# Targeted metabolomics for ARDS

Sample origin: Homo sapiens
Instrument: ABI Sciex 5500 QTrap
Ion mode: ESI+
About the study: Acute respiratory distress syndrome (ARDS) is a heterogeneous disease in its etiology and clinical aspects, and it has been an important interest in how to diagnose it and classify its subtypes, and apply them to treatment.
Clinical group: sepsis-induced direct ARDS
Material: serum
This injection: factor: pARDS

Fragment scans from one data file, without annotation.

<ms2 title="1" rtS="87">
<m_z>786.60 760.63 760.39 758.63 758.20 743.40 735.70 704.30 703.57 703.30 666.60 652.10 636.40 480.90</m_z>
<intensity>80 100 80 80 40 40 40 60 80 40 40 40 60 40</intensity>
</ms2>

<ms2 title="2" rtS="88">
<m_z>788.70 788.46 786.50 783.00 782.30 772.70 761.68 760.50 759.70 759.34 758.80 758.33 703.70 703.40</m_z>
<intensity>50 50 67 50 83 50 67 50 67 50 100 100 50 67</intensity>
</ms2>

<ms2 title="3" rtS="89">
<m_z>813.40 786.75 784.74 761.80 761.54 760.72 760.53 760.26 759.87 759.30 758.76 758.40 758.20 732.48</m_z>
<intensity>43 71 43 29 86 71 71 29 29 57 100 57 71 29</intensity>
</ms2>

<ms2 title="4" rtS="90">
<m_z>809.70 786.87 783.60 782.60 767.50 761.70 761.50 760.56 759.40 758.69 758.30 720.30 704.70 704.40</m_z>
<intensity>50 100 83 50 33 33 50 83 33 67 50 50 33 33</intensity>
</ms2>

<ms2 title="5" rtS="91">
<m_z>813.50 806.40 783.60 762.30 761.53 760.67 760.53 759.45 758.60 758.40 742.60 705.00 703.40 670.10</m_z>
<intensity>60 60 40 60 40 40 40 60 80 100 60 60 40 40</intensity>
</ms2>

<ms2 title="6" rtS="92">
<m_z>830.40 808.40 786.60 783.80 783.60 767.80 761.60 761.30 760.20 759.50 758.60 758.34 703.50 497.80</m_z>
<intensity>43 43 57 71 43 57 43 43 43 100 43 43 43 43</intensity>
</ms2>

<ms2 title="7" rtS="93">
<m_z>787.87 786.64 783.60 782.70 782.43 760.63 758.60 733.80 704.37 703.80 701.90 698.70 666.50 544.10</m_z>
<intensity>71 43 71 71 71 100 71 29 29 43 29 29 29 29</intensity>
</ms2>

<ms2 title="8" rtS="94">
<m_z>836.50 789.50 786.90 782.60 762.90 760.86 759.60 758.80 758.60 758.10 745.20 734.80 714.40 704.10</m_z>
<intensity>75 75 75 75 100 75 75 75 50 50 50 50 50 50</intensity>
</ms2>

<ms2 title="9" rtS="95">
<m_z>817.10 808.70 806.70 784.70 762.30 761.43 760.83 759.61 759.55 758.80 758.54 743.70 742.80 734.70</m_z>
<intensity>40 50 30 30 20 20 20 40 30 40 100 20 20 20</intensity>
</ms2>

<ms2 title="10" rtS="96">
<m_z>815.70 813.70 813.50 811.20 762.60 761.70 760.66 759.78 758.90 732.40 703.70 702.50 461.90 412.30</m_z>
<intensity>100 80 80 60 60 80 60 100 60 40 60 40 40 40</intensity>
</ms2>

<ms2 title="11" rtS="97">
<m_z>788.50 787.50 782.30 761.90 760.70 760.47 758.77 758.60 758.30 756.80 734.40 722.10 703.80 674.50</m_z>
<intensity>38 38 50 38 38 50 88 100 62 38 25 25 38 25</intensity>
</ms2>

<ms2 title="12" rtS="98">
<m_z>787.70 784.40 783.00 782.40 772.80 760.83 759.73 759.50 759.30 758.70 758.20 729.20 703.70 703.50</m_z>
<intensity>100 40 80 40 40 40 40 40 60 60 80 40 40 40</intensity>
</ms2>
